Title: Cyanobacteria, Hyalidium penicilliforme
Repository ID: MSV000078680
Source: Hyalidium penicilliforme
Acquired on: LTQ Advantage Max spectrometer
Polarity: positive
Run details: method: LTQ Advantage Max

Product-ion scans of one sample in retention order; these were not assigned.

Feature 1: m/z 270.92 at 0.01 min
93.0818 14
123.0268 38
135.0167 25
147.0486 14
157.1435 32
163.0523 20
170.8672 18
173.0228 21
176.8584 9
199.1182 14
213.0331 15
215.0797 65
226.8875 24
229.2000 100
235.1925 25
243.1803 27
253.1837 63
256.2372 32

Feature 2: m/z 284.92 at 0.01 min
121.0674 26
141.0545 15
158.8164 54
177.1125 100
186.9816 36
210.9913 35
222.9904 37
229.2177 37
235.0827 46
239.2862 15
240.0737 18
245.9111 14
249.1522 15
253.2053 18
262.0401 17
266.3355 78
267.2967 97
271.2169 61

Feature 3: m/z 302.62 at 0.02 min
176.2144 10
181.1027 24
188.1395 11
189.0834 13
203.9624 14
206.7566 24
208.8770 100
217.0372 20
243.0593 12
253.2616 11
260.9485 26
266.9620 75
269.8439 19
271.1130 28
276.9126 19
283.1851 9
285.1801 39
288.2607 33

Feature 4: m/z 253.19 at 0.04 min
123.0820 7
160.9932 8
168.8688 4
195.0686 12
217.1058 37
225.1526 78
235.1203 100
247.0717 5

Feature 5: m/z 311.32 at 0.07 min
94.9894 6
121.0441 10
137.0786 7
145.0359 8
175.1395 9
185.0975 14
241.0739 13
251.1740 20
255.0906 9
257.2900 11
272.9014 5
275.0960 100
275.8273 8
279.3060 11
283.0652 10
293.2377 39
298.9884 8
303.6989 11

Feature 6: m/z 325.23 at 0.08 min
149.0050 10
192.1768 9
195.0351 12
198.8664 16
203.0671 23
205.1193 19
221.1228 11
231.1377 12
235.2030 16
246.8673 9
266.8284 11
275.2298 42
279.8801 15
289.2873 36
293.0903 66
305.1761 30
307.2809 100
319.1772 13

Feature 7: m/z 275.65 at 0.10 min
104.9446 26
119.0474 34
131.0071 19
132.9778 40
145.0916 45
147.1551 41
159.0817 76
161.1209 61
169.0821 16
170.8754 23
173.0902 61
183.0816 17
185.1188 14
197.0983 26
213.2349 17
229.0577 32
239.1751 41
257.1432 100

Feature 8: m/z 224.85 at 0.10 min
81.0252 30
85.0311 13
94.9824 59
98.9567 6
104.9750 23
109.0081 32
112.9664 21
137.0239 11
146.9668 13
150.9311 6
154.9306 49
168.9473 100
179.1947 10
183.1126 7
189.1061 25
197.1285 18
205.8954 9
206.9328 39

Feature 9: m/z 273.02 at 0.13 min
109.1427 6
142.8684 5
145.0223 5
149.0901 6
160.8967 10
163.0729 9
180.9802 21
185.1600 18
196.7968 9
199.1459 15
208.8981 5
215.0770 39
217.2690 6
236.0441 4
249.7803 16
255.2181 100
258.2771 11

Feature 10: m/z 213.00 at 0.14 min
99.0033 26
110.9981 19
117.9138 9
135.0299 13
137.9726 15
139.0054 28
147.1023 7
159.0817 13
167.0089 25
168.8647 9
170.1815 17
176.9029 11
180.8990 21
183.1135 30
184.2213 13
188.9601 19
189.8483 24
195.0963 100

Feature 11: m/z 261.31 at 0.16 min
85.0304 54
112.9967 50
115.0725 16
121.0951 14
147.1003 83
161.1367 34
166.8697 13
173.2152 11
183.0360 11
187.0326 36
199.0986 17
201.0895 22
203.2170 26
205.1060 16
215.1863 31
219.1511 9
225.1586 23
243.1806 100

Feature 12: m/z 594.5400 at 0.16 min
325.3818 8
390.1055 11
420.4684 100
448.9235 24
454.9138 14
458.5507 24
479.8812 16
496.8735 20
516.3817 6
532.3918 16
548.1804 36
548.9570 6
568.7025 4
576.0437 29
577.3600 20
594.5416 18

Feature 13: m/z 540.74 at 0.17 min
281.0909 32
287.0306 10
293.2836 5
298.8030 12
343.9224 41
404.7489 28
412.7715 11
421.2373 66
440.4037 33
481.9729 14
495.1788 100
505.1294 53
510.1653 37
517.3761 25
517.9827 41
522.2407 46
538.3466 55

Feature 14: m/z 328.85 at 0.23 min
187.0587 42
190.9586 14
203.2018 9
209.2347 20
229.1206 11
234.0796 14
250.8668 74
252.8719 100
269.1290 13
275.0525 43
283.2075 15
293.2729 14
305.7021 14
307.3478 21
310.2121 25
311.0721 46
318.0936 12
320.0491 12

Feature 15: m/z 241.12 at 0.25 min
86.9879 11
95.0744 8
123.0114 11
140.0271 7
146.8886 10
154.9082 10
185.1293 25
199.2403 25
209.1980 13
211.2234 5
213.2248 9
216.8596 8
222.9786 100

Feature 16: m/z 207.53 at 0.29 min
67.0194 4
81.0071 56
95.0186 53
108.9925 28
122.0338 10
123.0767 22
133.0783 4
137.0795 20
151.0610 19
189.1905 25
190.1026 100

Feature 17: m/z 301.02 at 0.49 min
109.0668 8
147.0634 10
161.1688 26
162.9949 10
173.1801 8
189.1589 28
202.9762 19
205.2575 6
206.9465 10
211.2394 13
229.1826 12
230.7919 9
245.0102 22
255.2233 36
259.1543 16
272.1205 27
273.1376 25
282.9720 100

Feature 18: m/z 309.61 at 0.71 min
162.9454 12
168.9081 15
174.0023 13
231.1269 12
249.2814 24
253.3206 16
256.3042 16
263.7620 13
276.7210 27
277.3470 100
278.1925 14
281.3322 19
282.2585 10
284.2153 10
291.1149 54
292.1696 30
294.9974 21
307.1932 13

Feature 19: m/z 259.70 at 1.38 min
146.9281 11
165.0233 6
174.9998 9
182.1614 7
183.9392 11
185.2257 9
186.0785 7
202.7638 14
216.9524 15
230.9374 23
235.8462 23
236.7686 100
241.0760 43
241.8732 21
244.2022 26
245.1582 9
250.7758 13
254.8995 17

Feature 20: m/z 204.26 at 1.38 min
71.9989 5
73.9924 39
110.0592 11
112.9122 17
115.9296 15
125.9877 8
128.0056 24
144.8986 9
158.0637 33
162.0491 11
162.8094 6
168.1299 6
176.0049 66
177.1067 14
180.8015 60
186.0680 64
188.8345 8
199.7770 100

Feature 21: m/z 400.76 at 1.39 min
245.0804 7
319.2569 16
364.9413 18
376.9584 12
377.7068 100
382.9138 8
391.0460 9

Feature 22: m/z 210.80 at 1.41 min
94.9570 17
125.1436 10
143.1071 14
154.9299 79
162.8192 100
168.1087 11
170.1335 15
172.9619 22
181.0954 12
182.0591 10
182.9852 27
190.8587 33
193.1175 73
199.0648 22
202.9086 21
205.2028 13
205.9411 35
207.7595 16

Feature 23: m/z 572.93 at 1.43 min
365.2270 38
406.8904 28
469.3119 14
509.5461 17
511.9054 14
526.2465 24
526.9551 100
537.8427 12
540.6416 18
542.9271 22
546.9655 12
549.4357 14
554.2690 40
555.2075 29
564.3403 18
566.5104 24
567.7004 30
568.8353 18

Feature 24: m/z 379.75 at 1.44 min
233.1801 22
263.7779 47
290.1137 19
307.6908 100
319.8926 48
334.2110 35
335.7101 20
347.0558 33
348.3121 23
357.0041 33
360.9399 37
361.7826 84
364.2537 23
371.1346 20
372.2416 18
374.7220 23
377.1698 20
378.0733 56

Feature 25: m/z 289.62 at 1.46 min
186.1010 13
212.0682 6
221.0914 5
230.0794 87
231.1083 8
271.0837 5
274.0998 100
275.0323 12

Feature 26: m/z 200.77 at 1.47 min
59.9441 18
73.9962 100
113.8480 15
133.0748 11
154.1737 21
158.0940 19
167.9637 25
169.8994 22
170.9502 20
171.9781 14
172.9416 37
173.9089 30
174.9892 16
175.8296 17
182.1249 25
183.2197 15
189.7821 19
190.7803 20

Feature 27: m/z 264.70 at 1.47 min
144.9222 7
174.0851 13
182.0864 4
183.0827 96
190.8326 8
218.9638 5
225.0084 21
231.9389 4
233.0711 5
235.8965 5
240.7349 5
244.9041 6
246.1125 7
255.0937 100

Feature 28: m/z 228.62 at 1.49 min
115.9899 14
134.9960 62
139.9396 26
142.0016 62
164.0555 11
166.9966 10
182.0134 34
186.0502 42
193.1068 17
197.0986 12
200.1945 12
210.0585 62
211.1535 100
213.8868 12
217.2601 24
218.1431 21
219.0296 13
223.8561 28

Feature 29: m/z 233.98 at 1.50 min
136.1173 6
140.0729 32
147.1739 9
157.9493 6
172.1642 100
183.9526 11
188.1626 19
188.9391 9
190.0056 9
191.9718 8
196.1664 78
202.0843 8
206.0499 69
210.2078 12
210.9427 26
216.1544 81
218.7670 6
227.9395 7

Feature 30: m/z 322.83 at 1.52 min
161.0598 5
162.1995 4
186.8792 5
216.8078 4
248.7424 5
277.0965 14
291.0474 6
294.7230 32
299.7552 100
304.3405 6
305.1672 11
307.2081 9
312.6951 11
317.3234 12
321.3218 13

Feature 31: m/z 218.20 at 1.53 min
86.0529 83
87.9292 100
113.0350 54
147.0070 32
148.1350 29
158.8147 46
162.1295 23
171.9722 54
172.7870 46
177.1399 29
189.0145 24
190.0450 23
191.1240 46
194.8504 29
201.1827 78
207.7979 41
211.9579 34
213.8582 61

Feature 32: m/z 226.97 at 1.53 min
166.0197 11
181.1359 4
192.1228 22
209.0554 15
210.0593 100

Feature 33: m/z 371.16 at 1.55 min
310.9190 5
328.7447 13
338.8153 5
342.8483 7
347.7150 6
353.1425 100
364.7937 8
365.8273 15
366.8280 5
367.8734 15
368.7630 29

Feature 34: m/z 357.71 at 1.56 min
156.0672 9
224.0699 9
242.0615 8
254.1056 100
255.2205 15
268.1665 9
286.3306 9
298.0483 12
310.1480 6
310.9841 7
328.8509 9
334.1484 14
334.9203 15
339.1072 17
340.1666 7
342.0195 6
347.8379 7
351.9571 9

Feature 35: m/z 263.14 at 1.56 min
129.0048 5
146.8800 9
157.0378 7
188.8347 13
200.7600 5
202.8280 31
217.0430 6
230.9590 53
232.9135 20
234.9602 100
239.1093 14
239.7534 49
245.1099 8
247.8239 4
256.9084 11

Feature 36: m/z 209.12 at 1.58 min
121.9354 4
129.0568 5
132.9180 7
143.0231 20
154.9970 17
163.0072 4
172.0924 8
172.8893 37
178.8624 10
184.7765 12
185.8973 7
186.8097 7
190.9001 95
203.0132 31
203.8113 100
204.7571 18

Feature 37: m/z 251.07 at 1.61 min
164.8079 16
174.9047 5
190.9374 100
204.9123 9
208.0863 7
208.9038 7
220.9386 8
223.0532 13
232.9940 18
240.1822 5
243.9931 5
245.1357 27
245.8971 9

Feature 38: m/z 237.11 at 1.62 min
142.9291 16
145.1373 7
166.0533 8
172.9075 8
193.8152 6
195.8976 10
200.8585 20
208.8176 6
213.2083 21
213.8096 100
217.0724 4
218.9404 27
230.7363 35

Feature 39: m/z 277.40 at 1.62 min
174.9102 17
216.9096 72
218.7435 69
219.8612 20
231.2235 29
234.1705 20
234.8275 21
235.8579 16
245.1165 57
248.1811 24
248.9147 56
253.1041 26
253.8868 99
256.8328 19
257.9898 44
259.0120 85
259.8781 15
262.7336 100

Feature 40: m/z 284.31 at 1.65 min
207.8393 31
208.8116 14
225.2023 33
225.8700 13
229.2317 8
240.1307 7
242.7290 13
252.0509 9
254.2695 8
258.7485 18
261.7859 11
263.7169 9
266.0547 18
266.9808 10
269.1616 10
269.9283 29
274.8236 17
278.2224 100

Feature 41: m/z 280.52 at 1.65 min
203.2498 33
220.0186 92
220.9556 32
222.8520 23
230.1682 19
232.8271 11
238.8634 27
248.0840 45
252.9215 26
257.7271 37
259.0554 12
259.8967 15
260.8575 14
262.1558 100
263.1677 25
263.9615 21
272.8093 13
277.1431 18

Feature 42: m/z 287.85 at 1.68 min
144.0784 21
175.1404 34
192.8644 26
203.1944 23
211.0467 42
211.9125 36
227.8656 20
228.8760 33
255.1000 96
258.7794 100
259.7407 61
264.7796 51
269.0674 51
269.9904 32
271.1935 41
278.2569 20
279.1969 29
281.8444 22

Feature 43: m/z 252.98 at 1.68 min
174.9125 4
217.0167 5
234.8851 100
238.7829 12
244.1132 8

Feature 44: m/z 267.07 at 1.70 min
177.1616 6
189.1019 7
208.7656 10
210.2479 5
217.0686 6
235.0921 31
238.7682 7
243.1003 28
243.8086 100
249.0488 19

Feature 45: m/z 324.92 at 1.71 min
278.1933 4
282.8210 6
294.9495 7
296.8130 8
301.1981 10
301.8477 100
306.3181 7
307.1055 11
313.7730 7
314.7229 20
319.2701 6

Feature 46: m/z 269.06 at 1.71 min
160.9653 8
209.0807 8
210.7986 9
214.9608 6
228.8872 16
233.2054 6
237.0621 43
239.0714 6
241.0214 10
245.2020 32
245.8040 100
248.7625 6
250.9373 49
253.2146 6
258.7711 11
259.9388 5
262.7609 10
266.8061 7

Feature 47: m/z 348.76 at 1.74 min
251.1426 23
252.7892 13
254.8585 20
272.8049 26
288.0772 33
289.0271 50
290.9974 23
299.8708 20
305.3766 16
308.1235 40
310.8250 22
316.1870 21
318.0331 15
325.0522 22
325.9329 32
326.9333 27
330.0893 100
330.8509 32

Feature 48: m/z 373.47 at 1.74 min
244.1731 15
312.6890 12
329.2772 10
343.0320 5
344.8172 6
349.7206 16
352.7432 6
355.1628 100
356.1722 13
357.9125 13
358.7920 61
359.8289 18
363.2696 7
367.0503 10
367.7752 8
369.3440 6
370.1891 36
371.0371 47

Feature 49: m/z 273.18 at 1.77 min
128.0940 6
144.1005 5
194.9520 5
227.1142 100
249.7238 12
255.0791 9
258.2721 17
258.9086 30
264.0425 6

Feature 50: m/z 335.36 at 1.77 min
255.1794 6
256.9423 4
310.8437 24
311.7260 100
316.8969 14
320.7748 12
326.9857 5

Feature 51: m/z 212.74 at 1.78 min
130.1578 64
155.9850 46
156.9629 93
166.0445 34
180.1521 34
182.9686 41
184.8866 100
186.9308 44
190.9108 37
194.2215 65
195.0688 69
196.0661 34
197.0419 52
197.8957 61
198.9774 92
200.1251 84
200.8466 94
201.7770 53

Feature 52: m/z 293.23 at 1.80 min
94.9386 4
190.8156 4
199.0702 9
215.0123 23
230.9514 5
232.1723 60
232.8250 42
234.0311 5
256.7187 5
260.9810 9
264.8942 5
272.2730 7
275.1294 100
277.3337 5
278.7255 4
282.2089 5
291.1126 7

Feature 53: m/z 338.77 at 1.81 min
177.0836 9
195.0955 11
292.0355 20
292.9617 25
295.0012 8
309.2302 19
309.8775 14
313.8321 9
314.7094 15
315.8955 26
320.1110 15
320.8777 31
322.9588 9
323.8740 13
324.8998 9
326.1161 23
327.2901 100
332.2028 7

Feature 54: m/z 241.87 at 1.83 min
83.9071 27
128.0704 24
144.0928 17
186.1979 16
192.1343 11
196.0003 100
197.1980 23
197.8646 10
199.8089 17
206.0921 16
209.9867 10
213.7487 8
215.8491 10
218.8784 32
223.0659 12
224.0016 39
225.1718 11
226.2052 12

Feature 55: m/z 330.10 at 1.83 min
184.1864 13
235.9386 19
257.9517 28
265.1734 17
267.9256 17
286.1147 17
293.9026 18
297.7882 10
301.8257 15
303.7226 13
312.0708 36
313.6663 31
315.8149 100
317.7081 12
319.7064 21
320.7663 14
324.2415 21
325.1262 15

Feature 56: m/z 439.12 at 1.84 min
345.2595 17
361.0664 8
362.0406 13
393.1456 10
409.4878 6
410.4484 100
424.4966 4

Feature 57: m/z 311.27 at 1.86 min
172.7914 15
184.8852 51
194.8711 18
202.0128 25
202.8475 87
213.7888 21
253.7529 23
264.8411 100
270.0370 11
272.0684 17
275.1138 34
280.8664 31
281.9393 11
287.8193 25
293.0063 40
296.7585 25
300.3697 25
302.2139 13

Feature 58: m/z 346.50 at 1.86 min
148.1192 35
198.8515 77
213.0333 49
214.1020 62
252.9624 54
275.0986 46
286.0632 33
288.1352 64
303.1240 80
306.2415 35
308.2564 50
317.7723 34
322.8054 57
324.0550 28
328.2090 55
328.8968 57
331.3579 67
331.9795 100

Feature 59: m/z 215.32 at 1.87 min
115.9598 100
154.8658 7
158.9534 7
169.0608 7
172.8187 9
196.9844 6
209.8305 10
210.8086 17

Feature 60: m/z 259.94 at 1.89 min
111.9280 100
113.0702 16
129.0208 17
130.1242 8
147.1486 16
171.0669 17
172.1146 4
189.1419 13
200.0372 24
214.1001 11
217.8822 5
236.7479 10
241.1568 9
242.2474 12
243.1647 14
245.9043 11
250.7594 8

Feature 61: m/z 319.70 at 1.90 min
144.1715 20
157.9848 56
214.1893 50
224.9826 16
242.0720 18
255.3199 14
258.8523 35
272.8578 15
290.8352 49
295.7682 99
296.8574 18
301.0403 100
302.1372 39
304.0051 31
304.7434 45
305.6721 42
310.7169 39
312.9109 41

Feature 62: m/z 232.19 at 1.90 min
86.0873 7
87.0547 7
92.9227 9
110.0028 10
130.0954 22
147.0956 9
152.9065 6
168.1572 8
172.0153 43
176.0585 23
178.1283 7
189.8875 17
196.1497 100
197.1842 14
203.8926 14
208.8943 13
213.7856 19
218.0454 9

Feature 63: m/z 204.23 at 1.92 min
116.0947 6
144.0417 6
144.9793 5
158.1056 100
168.0356 5
176.0880 22
186.0849 14

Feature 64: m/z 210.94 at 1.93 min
81.0101 38
84.9101 9
101.0268 10
115.0087 9
136.9676 11
137.8687 13
155.0518 100
165.0592 28
168.8884 44
172.8354 12
174.8866 18
179.0128 13
180.1268 11
183.2082 21
186.9693 10
192.9342 47
196.0835 36
196.9499 55

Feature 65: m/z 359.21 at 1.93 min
147.0660 19
161.0545 25
171.1078 14
198.9534 100
213.1504 13
227.0781 18
262.8239 7
264.9043 7
269.9678 57
313.0872 9
315.0575 7
323.0972 8
327.2014 6
330.3961 5
335.7090 7
341.0558 35
350.0072 7

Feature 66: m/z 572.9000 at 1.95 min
365.1007 35
375.3129 29
418.2708 12
466.6631 17
496.8008 14
512.3752 12
515.9286 15
526.6812 54
529.4583 21
535.9349 24
537.2069 15
540.5046 17
541.2458 21
549.5038 100
555.1110 27
557.5541 13
562.4481 17
566.7883 16

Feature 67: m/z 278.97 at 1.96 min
149.0357 18
166.1133 20
176.9893 11
204.7595 68
215.1256 50
218.9330 17
220.7834 15
223.2209 14
233.1203 44
247.2896 32
250.9441 25
255.9980 38
256.7280 13
260.9825 100
261.9514 18
264.2627 11
269.0659 25
269.8764 41

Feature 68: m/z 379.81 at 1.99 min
129.9247 27
233.8049 21
281.0208 27
289.9615 62
292.0866 48
303.8296 20
318.0130 50
343.0709 31
344.2069 27
347.3922 23
351.1125 42
351.8772 100
356.8322 48
361.2709 19
362.0535 41
370.2457 19
373.3161 25
378.1262 22

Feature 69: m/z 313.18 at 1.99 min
204.9088 6
242.1598 6
254.1620 36
289.7801 100
290.9108 5
295.0067 5
298.1143 7
305.2695 4
306.1315 10
307.2229 93

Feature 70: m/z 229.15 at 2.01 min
86.0429 6
116.0503 100
134.9916 21
151.0934 7
214.8513 6

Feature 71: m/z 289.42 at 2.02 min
144.0281 6
186.0252 11
212.0229 5
230.0506 69
231.1598 10
271.0894 12
274.1009 100
274.9146 29

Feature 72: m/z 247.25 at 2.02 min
201.0133 16
203.0698 25
218.0456 5
218.8214 13
223.7444 100
229.0267 16
232.8137 4
241.2146 28

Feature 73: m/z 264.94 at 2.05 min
120.0605 22
166.0273 31
184.0403 28
190.9496 11
199.0407 5
205.1429 13
215.1158 5
219.1863 22
233.1395 17
236.7904 7
241.0598 11
241.8374 76
244.8353 5
247.0296 31
250.8074 6
255.7861 100

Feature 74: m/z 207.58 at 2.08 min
78.9741 11
81.0228 53
94.9492 75
109.0232 22
121.9370 13
123.0000 23
137.0944 22
151.1098 29
165.1003 8
178.8930 18
184.9997 7
188.9992 37
190.0332 100
192.1836 7
199.0127 8
199.9340 6
202.0910 25
202.8484 51
